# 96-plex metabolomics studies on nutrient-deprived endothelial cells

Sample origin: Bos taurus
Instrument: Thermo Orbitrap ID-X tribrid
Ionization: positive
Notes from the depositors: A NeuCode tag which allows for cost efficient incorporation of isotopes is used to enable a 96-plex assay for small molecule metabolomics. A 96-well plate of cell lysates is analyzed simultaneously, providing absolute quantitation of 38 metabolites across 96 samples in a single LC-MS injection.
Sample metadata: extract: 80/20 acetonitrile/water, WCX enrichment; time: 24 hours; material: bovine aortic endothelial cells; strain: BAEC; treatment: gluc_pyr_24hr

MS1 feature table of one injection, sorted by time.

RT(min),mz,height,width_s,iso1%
20.86,228.269,1.5e5,5,-
20.86,222.329,1.5e5,5,-
20.87,227.302,5.9e5,4,7
20.87,223.237,4.5e5,3,19
20.87,230.204,2.0e5,7,-
20.87,228.297,1.5e5,4,27
20.87,230.203,1.3e5,3,-
20.88,228.703,4.5e5,5,21
20.88,224.272,1.4e5,6,-
20.88,221.185,1.4e5,3,-
20.88,230.722,1.1e5,2,-
20.88,229.719,2.5e5,6,16
20.88,226.254,2.1e5,10,-
20.89,227.688,3.1e5,5,44
20.89,228.715,1.3e5,6,41
20.89,222.205,1.2e5,4,-
20.90,229.703,7.5e5,6,-
20.90,228.694,6.3e5,7,30
20.90,229.700,5.0e5,4,-
20.90,230.706,4.1e5,6,-
20.90,229.727,3.2e5,7,31
20.90,222.231,1.3e5,4,-
20.91,228.721,1.4e5,5,-
20.91,228.700,1.2e5,8,-
20.92,229.703,7.8e5,6,5
20.92,228.696,5.0e5,3,15
20.92,224.199,1.9e5,4,-
20.92,229.721,1.4e5,8,-
20.92,228.698,1.3e5,4,-
20.93,230.722,1.2e5,4,-
20.93,230.728,1.2e5,6,-
20.93,230.254,1.2e5,2,-
20.94,223.237,4.6e5,2,16
20.94,227.688,2.6e5,3,44
20.94,224.199,1.3e5,2,-
20.94,229.706,1.2e5,5,44
20.95,228.715,1.2e5,3,37
20.95,221.210,1.6e5,8,-
20.95,222.205,1.2e5,8,-
20.95,227.114,1.2e5,51,-
20.97,228.703,2.0e5,2,-
20.97,230.707,1.9e5,2,-
20.97,227.689,1.7e5,2,-
20.98,226.254,1.7e5,5,-
20.99,224.145,1.4e5,8,13
20.99,222.231,1.3e5,9,-
20.99,226.256,1.3e5,3,-
21.01,223.260,1.6e5,3,40
21.02,226.270,1.2e5,3,37
21.02,224.244,1.1e5,8,32
21.02,222.227,2.5e5,5,20
21.02,227.281,1.7e5,2,45
21.02,226.271,1.3e5,4,35
21.02,228.283,1.2e5,3,-
21.02,225.267,1.1e5,2,33
21.03,222.219,2.9e5,3,20
21.03,225.259,2.3e5,4,23
21.03,227.241,1.9e5,3,-
21.03,228.259,1.7e5,3,-
21.03,228.277,1.4e5,5,18
21.03,221.239,1.3e5,5,38
21.04,226.296,5.3e5,5,12
21.04,224.223,4.2e5,2,-
21.04,223.238,2.0e5,5,33
21.04,226.265,1.3e5,4,33
21.04,227.277,1.2e5,3,38
21.04,226.279,1.2e5,4,-
21.04,223.255,1.2e5,5,48
21.05,227.278,1.7e5,6,43
21.05,225.268,1.4e5,4,26
21.05,226.258,1.2e5,9,35
21.05,224.252,1.2e5,5,-
21.06,225.259,2.7e5,3,19
21.06,230.275,2.1e5,9,-
21.06,227.280,2.0e5,3,36
21.06,221.227,1.3e5,3,27
21.06,226.267,1.1e5,5,-
21.07,222.228,3.2e5,6,26
21.07,223.237,2.4e5,4,18
21.07,224.264,1.2e5,5,-
21.07,229.284,1.1e5,6,24
21.07,228.265,1.1e5,3,27
21.07,227.254,1.1e5,7,32
21.08,225.229,6.6e5,9,12
21.08,222.219,3.7e5,6,-
21.08,223.237,2.8e5,7,22
21.08,221.212,1.9e5,7,16
21.08,228.259,1.8e5,4,-
21.08,222.231,1.4e5,5,-
21.08,228.291,1.2e5,8,21
21.08,223.261,1.2e5,3,15
21.08,225.264,1.2e5,5,37
21.08,228.288,1.2e5,6,24
21.08,225.245,1.1e5,5,-
21.08,222.243,1.1e5,4,-
21.08,224.222,5.1e5,5,8
21.08,228.244,3.5e5,3,-
21.08,227.281,1.3e5,4,37
21.09,223.258,1.6e5,4,29
21.09,221.242,1.1e5,5,-
